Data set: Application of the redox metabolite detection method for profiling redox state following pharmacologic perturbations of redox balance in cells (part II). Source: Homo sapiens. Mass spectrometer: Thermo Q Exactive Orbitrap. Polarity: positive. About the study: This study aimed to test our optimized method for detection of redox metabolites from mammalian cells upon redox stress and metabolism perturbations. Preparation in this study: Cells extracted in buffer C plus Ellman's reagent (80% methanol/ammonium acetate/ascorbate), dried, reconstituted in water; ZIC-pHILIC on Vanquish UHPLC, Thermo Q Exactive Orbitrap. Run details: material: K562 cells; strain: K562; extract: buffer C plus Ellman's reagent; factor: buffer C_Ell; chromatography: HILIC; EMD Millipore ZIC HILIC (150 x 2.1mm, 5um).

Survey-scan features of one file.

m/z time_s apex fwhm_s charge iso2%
155.081 255 2.2e5 28 - -
90.107 255 9.3e4 17 - -
413.959 257 6.1e5 8 - -
215.102 257 2.9e5 13 - -
180.065 257 2.7e5 25 - -
143.081 257 2.2e5 11 - -
168.011 257 2.1e5 23 - -
171.138 259 1.9e5 11 - -
444.030 261 9.0e5 40 - -
414.978 261 5.3e5 8 - -
397.980 261 2.5e5 8 - -
146.117 261 1.6e5 15 - -
319.019 261 1.3e5 11 - -
336.022 263 8.2e5 81 - -
220.113 263 7.4e5 8 - -
813.972 263 2.9e5 13 - -
186.076 263 2.0e5 15 - -
220.204 263 1.5e5 8 - -
157.133 263 1.4e5 11 - -
102.128 266 3.6e5 113 - -
221.115 268 5.2e5 21 - -
187.126 268 1.6e5 17 - -
115.063 272 3.9e5 11 - -
338.341 276 2.8e5 8 - -
125.071 276 2.0e5 8 - -
89.997 278 3.8e5 38 - -
89.995 278 3.0e5 38 - -
103.500 280 7.7e5 40 - -
90.055 280 6.2e5 21 - -
98.023 280 3.4e5 19 - -
350.986 280 3.1e5 36 - -
227.084 282 6.3e5 17 - -
91.054 282 5.4e5 6 - -
128.053 282 4.1e5 11 - -
158.117 285 9.9e5 13 - -
426.204 285 9.5e5 11 1 -
229.154 285 8.4e5 19 - -
215.139 285 6.4e5 15 - -
114.037 285 5.3e5 11 - -
180.076 285 5.3e5 6 - -
168.011 285 4.3e5 8 - -
394.016 285 3.5e5 8 - -
491.982 285 2.9e5 28 - -
88.278 285 2.1e5 11 - -
125.097 285 2.0e5 11 - -
263.121 285 2.0e5 8 - -
76.356 285 1.6e5 11 - -
118.065 287 7.5e5 13 - -
91.054 287 6.1e5 8 - -
107.049 287 5.2e5 11 - -
128.101 287 4.7e5 13 - -
364.988 287 3.4e5 32 - -
410.173 287 3.3e5 8 - -
174.058 287 3.3e5 13 - -
111.081 287 3.3e5 11 - -
375.098 287 3.2e5 8 - -
171.103 287 2.9e5 13 - -
190.086 287 2.5e5 13 - -
351.010 287 2.3e5 32 - -
170.081 287 2.2e5 15 - -
289.055 289 7.1e5 13 - -
167.083 289 5.4e5 13 - -
789.618 289 4.8e5 43 - -
703.573 289 4.7e5 43 1 -
121.078 289 3.7e5 15 - -
77.038 289 3.0e5 11 - -
706.536 289 2.5e5 71 - -
120.045 289 2.2e5 8 - -
746.567 289 2.0e5 17 - -
336.109 289 1.9e5 11 - -
690.212 289 1.9e5 8 - -
140.079 289 1.5e5 8 - -
308.117 289 1.1e5 11 - -
88.076 291 4.1e5 49 - -
200.091 291 3.3e5 26 - -
125.090 291 3.2e5 88 - -
747.607 291 2.5e5 49 - -
572.085 291 2.1e5 13 - -
132.065 291 2.1e5 30 - -
172.097 291 1.8e5 45 - -
120.116 291 1.8e5 8 - -
594.029 291 1.6e5 8 - -
189.123 291 1.4e5 21 - -
298.114 291 1.3e5 11 - -
84.509 291 1.1e5 43 - -
84.507 291 9.3e4 47 - -
86.060 293 7.4e5 15 - -
758.567 293 3.7e5 49 - -
126.022 293 3.3e5 13 - -
718.572 293 2.7e5 21 - -
446.980 293 2.1e5 17 - -
448.363 293 2.0e5 28 - -
168.032 293 1.9e5 9 - -
166.099 293 1.6e5 11 - -
128.070 293 1.5e5 13 - -
814.686 293 1.5e5 41 - -
417.996 293 1.4e5 15 - -
396.979 293 1.3e5 17 - -
176.092 293 1.1e5 28 - -
664.460 293 1.0e5 21 - -
732.552 295 6.8e5 49 - -
276.143 295 6.6e5 21 - -
734.567 295 3.4e5 49 - -
138.102 295 3.3e5 79 - -
226.180 295 3.2e5 144 - -
346.160 295 1.9e5 15 - -
744.588 295 1.9e5 45 - -
720.588 295 1.8e5 53 - -
784.583 295 1.5e5 23 - -
272.160 295 1.3e5 21 - -
192.086 295 1.1e5 9 - -
707.540 295 1.1e5 30 - -
400.243 295 1.0e5 32 - -
158.081 295 8.6e4 8 - -
437.934 295 7.8e4 19 - -
380.163 295 6.1e4 11 - -
156.065 297 4.0e5 17 - -
345.086 297 2.7e5 28 - -
139.098 297 2.3e5 17 - -
174.076 297 2.0e5 15 - -
200.175 297 2.0e5 19 - -
302.123 297 1.7e5 17 - -
381.110 297 1.6e5 17 - -
218.102 297 1.6e5 26 - -
418.007 297 1.1e5 15 - -
874.897 297 1.0e5 17 - -
330.008 297 9.3e4 21 - -
335.015 297 8.5e4 17 - -
219.134 297 8.5e4 13 - -
684.201 297 5.9e4 9 - -
279.133 297 5.2e4 9 - -
144.065 299 4.7e5 19 - -
440.267 299 1.6e5 38 - -
143.154 299 1.5e5 49 - -
418.931 299 1.4e5 21 - -
198.043 299 6.1e4 9 - -
395.126 302 2.4e5 26 - -
240.142 302 1.9e5 90 - -
444.031 302 1.8e5 28 - -
182.048 302 1.7e5 47 - -
313.175 302 1.6e5 73 - -
157.133 302 1.4e5 62 - -
114.055 302 1.3e5 49 - -
450.932 302 1.2e5 26 - -
496.938 302 1.1e5 26 - -
312.228 302 1.1e5 21 - -
383.217 302 7.5e4 26 - -
346.090 302 6.5e4 11 - -
817.931 304 6.0e5 38 1 -
201.087 304 2.9e5 32 - -
90.548 304 2.5e5 30 - -
440.184 304 2.2e5 21 - -
139.123 304 2.2e5 162 - -
90.546 304 2.0e5 32 - -
161.038 304 1.5e5 28 - -
263.160 304 1.1e5 19 - -
482.404 304 7.5e4 19 - -
90.659 304 7.5e4 17 - -
436.341 304 7.2e4 17 - -
719.575 304 7.0e4 43 - -
432.387 304 6.2e4 15 - -
718.537 304 5.8e4 11 - -
474.009 306 1.1e5 26 - -
830.904 306 1.0e5 19 - -
290.134 306 7.9e4 19 - -
250.128 306 6.9e4 13 - -
335.192 306 6.5e4 9 - -
557.009 306 6.3e4 15 - -
148.060 308 1.9e5 53 - -
179.106 308 8.3e4 28 - -
195.101 308 8.3e4 21 - -
251.185 308 7.7e4 15 - -
127.123 308 7.2e4 17 - -
120.056 308 6.1e4 15 - -
154.086 308 6.0e4 17 - -
155.107 308 5.0e4 9 - -
112.050 310 7.3e5 19 - -
178.086 310 3.8e5 17 - -
146.980 310 1.7e5 142 - -
147.092 310 8.7e4 21 - -
262.164 312 6.9e5 23 1 -
301.048 312 5.4e5 32 1 -
427.073 312 2.8e5 23 - -
330.059 312 1.6e5 19 - -
382.033 312 1.5e5 23 - -
298.114 312 1.5e5 19 - -
242.113 312 1.3e5 21 - -
426.169 312 1.3e5 21 - -
374.062 312 1.1e5 21 - -
460.269 312 8.3e4 28 - -
383.399 312 7.1e4 17 - -
211.169 312 5.6e4 11 - -
148.097 314 3.2e5 13 - -
530.069 314 1.4e5 13 - -
159.149 314 1.2e5 49 - -
137.046 314 1.1e5 13 - -
228.123 314 1.0e5 34 - -
217.097 314 1.0e5 17 - -
576.409 314 1.0e5 47 - -
252.997 314 8.5e4 23 - -
